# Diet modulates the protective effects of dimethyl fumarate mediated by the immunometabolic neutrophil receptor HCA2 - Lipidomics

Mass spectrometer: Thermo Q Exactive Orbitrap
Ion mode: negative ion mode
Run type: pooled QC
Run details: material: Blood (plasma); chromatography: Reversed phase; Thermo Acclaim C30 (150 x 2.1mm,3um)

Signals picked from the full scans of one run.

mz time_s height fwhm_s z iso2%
1256.503 913 7.8e4 9 - -
734.631 913 5.9e4 11 - -
1079.643 913 5.7e4 11 - -
1392.548 913 5.0e4 19 1 -
1133.594 913 4.4e4 15 - -
1647.515 913 3.5e4 20 - -
1102.852 915 3.1e5 11 1 31
707.595 915 3.0e5 11 1 -
868.690 915 2.7e5 11 1 -
936.674 915 2.7e5 13 1 17
680.576 915 2.3e5 13 1 44
908.595 915 2.1e5 11 1 -
976.583 915 1.8e5 13 - -
883.693 915 1.7e5 19 1 -
912.633 915 1.5e5 15 1 27
1112.557 915 1.2e5 11 - -
936.614 915 1.2e5 8 - -
1642.341 915 1.2e5 9 - -
938.609 915 9.9e4 8 - -
896.680 915 8.6e4 17 1 -
1044.572 915 8.0e4 15 - -
972.571 915 8.0e4 10 - -
1180.548 915 7.4e4 10 - -
953.590 915 7.3e4 6 - -
1733.336 915 7.2e4 8 - -
1200.576 915 7.1e4 23 1 -
1385.513 915 7.1e4 11 - -
855.594 915 6.6e4 19 - -
1709.323 915 6.4e4 13 - -
1182.555 915 5.9e4 14 - -
1022.584 915 4.2e4 10 - -
990.649 917 5.3e5 13 1 22
1058.637 917 1.6e5 10 1 -
772.589 917 1.4e5 17 1 -
1064.602 917 1.1e5 26 1 -
804.575 917 9.4e4 21 1 -
1126.625 917 8.7e4 10 - -
1395.347 917 8.3e4 7 1 -
1004.663 917 8.2e4 10 - -
931.702 917 7.2e4 8 1 -
1194.614 917 6.7e4 7 - -
654.606 917 6.0e4 9 - -
1048.608 917 5.8e4 13 - -
1268.562 917 5.2e4 11 1 -
1525.550 917 4.6e4 17 - -
1580.525 917 4.3e4 11 - -
1239.832 919 2.0e5 9 1 20
1397.348 919 1.0e5 7 1 -
1132.589 919 7.8e4 24 - -
691.568 919 5.8e4 9 - -
1307.819 919 5.2e4 7 - -
951.681 919 3.6e4 13 - -
1336.549 919 3.4e4 17 - -
776.563 923 8.4e4 12 1 -
994.730 923 7.3e4 9 1 -
1496.923 924 1.3e5 13 1 57
824.665 924 3.5e4 13 - -
804.596 925 3.5e5 11 1 -
960.557 925 1.6e5 11 1 -
1484.921 925 1.2e5 11 1 33
872.584 925 7.9e4 9 1 -
794.609 925 6.5e4 9 - -
1232.504 925 3.9e4 9 1 -
824.582 928 3.7e5 11 1 8
872.687 928 3.1e5 8 1 12
964.634 928 2.8e5 12 1 21
664.591 928 2.0e5 10 1 -
892.569 928 2.0e5 11 1 -
1076.838 928 1.7e5 8 1 28
842.675 928 1.6e5 10 1 -
618.585 928 1.5e5 10 1 -
1032.621 928 1.1e5 12 1 -
882.580 928 1.0e5 10 1 -
950.567 928 9.9e4 10 1 -
1028.547 928 9.6e4 11 1 -
1096.531 928 8.5e4 9 1 -
1086.545 928 6.7e4 10 - -
654.562 928 6.3e4 10 - -
946.557 928 5.1e4 10 - -
1100.610 928 5.0e4 10 - -
944.559 928 5.0e4 10 - -
1164.519 928 4.9e4 11 1 -
905.686 928 4.5e4 10 - -
765.605 928 4.4e4 8 - -
928.582 928 4.0e4 10 - -
912.597 928 3.9e4 12 - -
940.572 928 3.8e4 13 - -
910.564 928 3.8e4 10 - -
886.617 928 3.7e4 8 - -
1300.492 928 3.6e4 9 - -
1154.533 928 3.6e4 10 - -
910.658 930 3.0e5 15 1 -
750.547 930 1.7e5 12 1 -
968.714 930 1.6e5 10 1 18
978.646 930 7.8e4 13 1 -
620.600 930 5.6e4 15 - -
877.676 930 4.2e4 10 - -
1018.557 930 4.0e4 12 - -
814.680 932 3.4e5 12 1 15
912.672 932 1.6e5 21 - -
866.630 932 1.3e5 13 1 -
850.655 932 8.1e4 10 - -
1003.609 932 7.9e4 16 1 -
1071.596 932 5.3e4 16 - -
1207.571 932 4.8e4 19 - -
1046.634 932 4.0e4 13 - -
852.653 932 3.7e4 11 - -
891.633 932 3.4e4 17 - -
1061.641 934 4.8e5 18 - -
1129.628 934 3.7e5 18 1 33
1197.615 934 2.8e5 18 1 39
1265.602 934 2.0e5 18 1 -
1333.590 934 1.7e5 17 1 46
1063.652 934 1.7e5 17 - -
894.663 934 1.0e5 23 1 -
1469.566 934 8.8e4 18 1 45
1537.553 934 6.5e4 18 1 -
1279.619 934 5.4e4 29 1 33
1391.550 934 5.4e4 15 - -
1415.596 934 5.4e4 26 1 -
1605.538 934 5.2e4 16 - -
840.615 934 5.2e4 15 1 -
1079.632 934 4.1e4 10 - -
1551.570 934 3.8e4 21 1 -
1010.640 934 3.7e4 22 - -
1275.559 934 3.6e4 21 - -
1255.571 934 3.6e4 18 - -
1325.567 934 3.5e4 16 - -
1257.580 934 3.5e4 13 - -
1401.577 936 1.2e5 17 1 46
814.600 936 8.9e4 11 1 -
1347.607 936 6.3e4 21 1 -
1187.585 936 4.7e4 19 - -
666.604 936 4.0e4 16 - -
1139.584 938 5.3e4 21 - -
1161.740 938 4.9e4 19 1 34
1005.620 938 3.4e4 10 - -
1212.636 938 3.2e4 27 1 -
1267.612 939 8.7e4 17 1 -
1064.657 939 6.7e4 17 - -
1483.583 939 3.8e4 29 1 -
1496.924 942 4.6e5 10 1 43
1564.911 942 9.3e4 9 1 35
640.591 942 6.2e4 12 1 -
792.594 942 5.6e4 9 1 -
1383.876 942 5.4e4 10 1 -
663.350 942 5.0e4 9 - -
673.379 942 4.5e4 9 1 -
1633.900 942 3.4e4 8 - -
594.585 943 3.6e4 13 - -
700.605 945 4.0e5 11 - -
727.624 945 2.8e5 11 1 16
864.616 945 8.6e4 11 1 -
804.579 945 6.9e4 77 - -
703.609 945 6.2e4 20 - -
472.835 945 5.1e4 8 - -
942.586 945 4.8e4 18 1 -
1144.648 945 4.4e4 26 - -
754.660 945 3.7e4 11 1 -
806.611 947 3.8e5 20 1 -
637.591 947 1.0e5 10 - -
874.599 947 7.4e4 20 - -
811.673 947 5.8e4 15 - -
654.583 947 5.7e4 10 1 -
726.548 947 5.7e4 10 1 -
591.586 947 4.5e4 8 - -
778.621 947 4.3e4 10 1 -
1010.574 947 3.4e4 17 1 -
886.658 948 3.3e5 18 1 18
782.610 948 3.2e5 13 1 13
833.679 948 2.9e5 17 1 14
939.684 948 1.5e5 16 1 20
1036.756 948 1.3e5 10 1 20
752.563 948 9.9e4 10 1 -
1075.659 948 6.4e4 31 1 -
970.731 948 6.2e4 10 1 -
918.588 948 3.5e4 10 1 -
1090.621 948 3.2e4 16 1 -
854.677 950 3.9e5 10 1 -
678.607 950 2.3e5 10 1 10
808.671 950 1.7e5 10 1 -
632.601 950 1.3e5 10 1 -
695.598 950 9.1e4 10 1 -
1007.672 950 8.2e4 17 1 -
901.666 950 7.2e4 13 1 -
668.578 950 7.0e4 10 - -
850.599 950 6.3e4 12 1 -
954.646 950 6.1e4 17 1 -
1143.645 950 5.9e4 33 - -
922.661 950 5.9e4 10 1 -
744.595 950 4.8e4 14 1 -
990.750 950 4.6e4 10 - -
773.656 950 4.6e4 18 1 -
1022.634 950 4.2e4 18 1 -
1104.745 950 3.9e4 11 1 -
809.628 950 3.7e4 18 - -
969.653 950 3.7e4 16 - -
924.677 950 3.4e4 8 - -
812.666 952 1.6e5 12 1 17
892.647 952 4.2e4 14 1 -
692.622 952 4.1e4 23 1 -
856.625 953 8.2e4 12 1 25
701.608 955 4.4e5 12 1 -
816.616 955 2.0e5 14 1 -
466.939 955 4.5e4 87 - -
884.603 955 3.8e4 16 1 -
674.588 956 4.8e5 10 1 39
752.605 956 5.9e4 10 1 -
875.602 956 4.6e4 18 - -
802.517 956 3.7e4 7 - -
800.517 956 3.5e4 8 - -
657.891 956 3.4e4 21 - -
798.599 956 3.4e4 7 - -
766.523 956 3.2e4 8 - -
1078.562 956 3.1e4 16 - -
945.690 959 7.3e4 12 1 42
728.646 959 6.1e4 7 1 -
790.600 959 4.4e4 20 - -
932.794 959 4.4e4 9 - -
890.696 960 5.8e5 10 1 18
842.675 960 3.0e5 11 1 -
877.704 960 2.9e5 14 1 18
958.684 960 1.9e5 10 1 15
652.590 960 1.5e5 15 1 -
830.674 960 1.3e5 10 - -
780.594 960 1.2e5 12 1 -
880.668 960 1.2e5 10 1 47
794.608 960 8.0e4 10 - -
1195.571 960 7.2e4 15 1 -
1026.672 960 6.0e4 10 1 -
784.669 960 5.8e4 10 - -
907.686 960 5.5e4 10 1 -
1203.607 960 4.7e4 18 - -
607.588 960 4.2e4 13 - -
1179.598 960 4.1e4 10 - -
1094.663 960 3.7e4 10 - -
991.609 962 1.5e5 7 1 30
868.691 962 1.3e5 11 1 -
1059.596 962 1.1e5 11 1 -
1127.585 962 1.1e5 13 1 -
658.395 962 8.8e4 8 - -
1263.559 962 6.7e4 15 1 -
1013.593 962 6.7e4 9 1 -
1782.328 962 6.5e4 10 1 60
845.593 962 6.4e4 7 1 -
714.458 962 5.6e4 15 - -
1850.311 962 5.6e4 10 1 49
669.581 962 5.5e4 23 1 -
1005.625 962 5.5e4 11 - -
1399.533 962 5.5e4 15 1 -
822.686 962 5.2e4 8 - -
1331.544 962 5.1e4 12 1 -
874.658 962 4.3e4 26 - -
1149.568 962 4.2e4 19 - -
817.680 962 4.1e4 10 - -
889.707 962 3.5e4 22 - -
1081.578 962 3.5e4 22 - -
1209.587 962 3.2e4 10 - -
1217.553 962 3.1e4 23 - -
1199.631 964 1.2e5 16 1 -
862.668 964 9.5e4 15 1 -
1066.629 964 9.3e4 15 1 -
1646.355 964 6.0e4 10 1 50
1714.343 964 5.6e4 10 1 54
1470.367 964 5.2e4 6 1 99
1515.522 964 4.7e4 18 1 82
2054.275 964 4.7e4 10 1 92
2122.261 964 4.1e4 10 1 74
642.562 964 4.0e4 13 - -
1247.581 964 3.7e4 13 1 -
846.766 964 3.1e4 12 - -
1253.602 965 4.7e5 15 1 21
1321.590 965 3.8e5 15 1 21
1389.577 965 3.0e5 15 1 28
1457.565 965 2.2e5 16 1 30
1525.552 965 1.6e5 16 1 27
1267.618 965 1.4e5 15 1 -
1175.586 965 1.3e5 13 1 30
971.625 965 1.3e5 15 1 51
1593.541 965 1.2e5 16 1 28
1063.656 965 1.2e5 16 1 20
1131.643 965 1.2e5 16 1 -
1335.606 965 1.2e5 16 1 -
1107.600 965 1.1e5 16 1 58
1039.612 965 1.1e5 16 1 50
995.668 965 1.1e5 16 1 -
903.638 965 1.1e5 16 1 56
1471.582 965 1.0e5 16 1 -
606.584 965 9.8e4 15 - -
1243.574 965 9.6e4 18 1 40
866.631 965 9.5e4 11 1 -
1134.617 965 9.4e4 16 1 -
1379.548 965 8.7e4 15 1 46
998.643 965 8.6e4 15 1 -
1403.594 965 8.6e4 18 1 -
1311.560 965 8.4e4 16 1 50
1338.578 965 7.9e4 16 1 -
1202.604 965 7.6e4 16 - -
1661.529 965 7.4e4 16 1 -
896.677 965 7.4e4 26 1 -
930.656 965 7.3e4 15 1 -
1270.590 965 7.0e4 16 1 -
928.684 965 6.9e4 18 1 -
836.654 965 6.8e4 24 1 -
1539.568 965 6.5e4 18 1 -
1447.536 965 6.4e4 16 1 55
1406.566 965 6.3e4 13 1 -
1607.556 965 6.1e4 16 1 -
1918.303 965 6.0e4 10 1 61
728.561 965 5.8e4 10 1 -
1986.289 965 5.3e4 10 1 62
1583.508 965 4.8e4 14 1 60
744.558 965 4.4e4 12 - -
1729.517 965 4.3e4 16 - -
1161.653 965 3.9e4 15 - -
1675.545 965 3.9e4 18 - -
1229.639 965 3.9e4 11 - -
1474.555 965 3.8e4 21 1 -
936.675 965 3.7e4 11 - -
1111.609 965 3.7e4 13 - -
1651.496 965 3.6e4 16 - -
1420.581 965 3.6e4 7 - -
2190.253 965 3.4e4 11 1 -
1043.624 965 3.4e4 10 - -
1542.539 965 3.2e4 23 1 -
898.592 965 3.2e4 17 - -
1325.576 965 3.1e4 17 - -
564.938 965 3.1e4 68 - -
668.623 968 5.8e4 13 1 -
858.639 970 3.4e4 9 - -
944.602 972 9.5e4 8 1 19
920.677 972 5.4e4 21 1 -
1148.566 972 3.7e4 9 - -
859.663 974 5.4e5 9 1 15
978.652 974 1.8e5 12 1 19
876.615 974 1.5e5 11 1 -
886.703 974 1.3e5 9 1 20
1012.590 974 7.0e4 11 - -
1080.576 974 5.6e4 11 - -
1046.640 974 5.5e4 10 1 -
1090.855 974 5.2e4 10 1 -
900.611 974 4.7e4 17 - -
770.609 974 3.6e4 12 - -
592.887 974 3.6e4 35 - -
521.915 974 3.4e4 32 - -
1216.551 974 3.3e4 9 - -
1114.629 974 3.2e4 8 - -
741.867 974 3.2e4 37 - -
856.693 976 8.7e4 12 - -
632.601 976 7.9e4 8 1 -
964.584 976 6.5e4 8 - -
896.598 976 5.7e4 10 1 -
924.676 976 5.4e4 14 - -
695.598 976 5.4e4 8 1 -
668.579 976 5.0e4 8 - -
1032.572 976 3.5e4 8 - -
1100.559 976 3.3e4 8 - -
828.698 978 4.0e5 11 1 16
782.611 978 2.3e5 13 1 -
942.691 978 1.7e5 11 1 19
678.608 978 1.3e5 11 1 14
864.676 978 1.1e5 11 1 40
891.694 978 8.2e4 10 1 -
824.583 978 8.1e4 12 1 -
693.550 978 5.3e4 8 1 -
850.599 978 5.1e4 13 1 -
1010.678 978 4.8e4 10 1 -
960.561 978 4.5e4 14 - -
894.664 978 4.0e4 27 1 -
892.571 978 3.9e4 12 1 -
512.802 978 3.8e4 16 - -
498.786 978 3.8e4 14 - -
589.903 978 3.4e4 77 - -
756.596 980 3.4e5 12 1 -
928.840 980 7.2e4 27 - -
874.868 980 7.1e4 29 - -
996.827 980 5.4e4 29 - -
782.835 980 4.9e4 37 - -
918.811 980 3.3e4 32 - -
605.890 982 5.3e4 73 - -
942.855 982 5.0e4 31 - -
673.878 982 3.7e4 84 - -
1064.816 982 3.5e4 14 - -
1510.943 982 3.3e4 14 1 -
922.696 984 1.3e5 22 - -
784.627 984 1.0e5 17 - -
1010.843 984 3.7e4 33 - -
820.650 986 5.2e4 19 1 -
723.598 988 7.4e4 11 1 -
874.600 988 7.3e4 13 1 -
806.611 990 3.1e5 13 1 -
732.595 990 9.3e4 13 1 -
923.699 990 7.8e4 22 1 -
682.641 990 4.0e4 13 1 -
1010.576 990 3.2e4 11 1 -
1018.746 991 6.3e4 10 1 86
1163.753 991 5.5e4 18 1 -
724.650 991 4.7e4 12 1 -
678.643 991 4.6e4 12 1 -
902.631 991 4.2e4 14 1 -
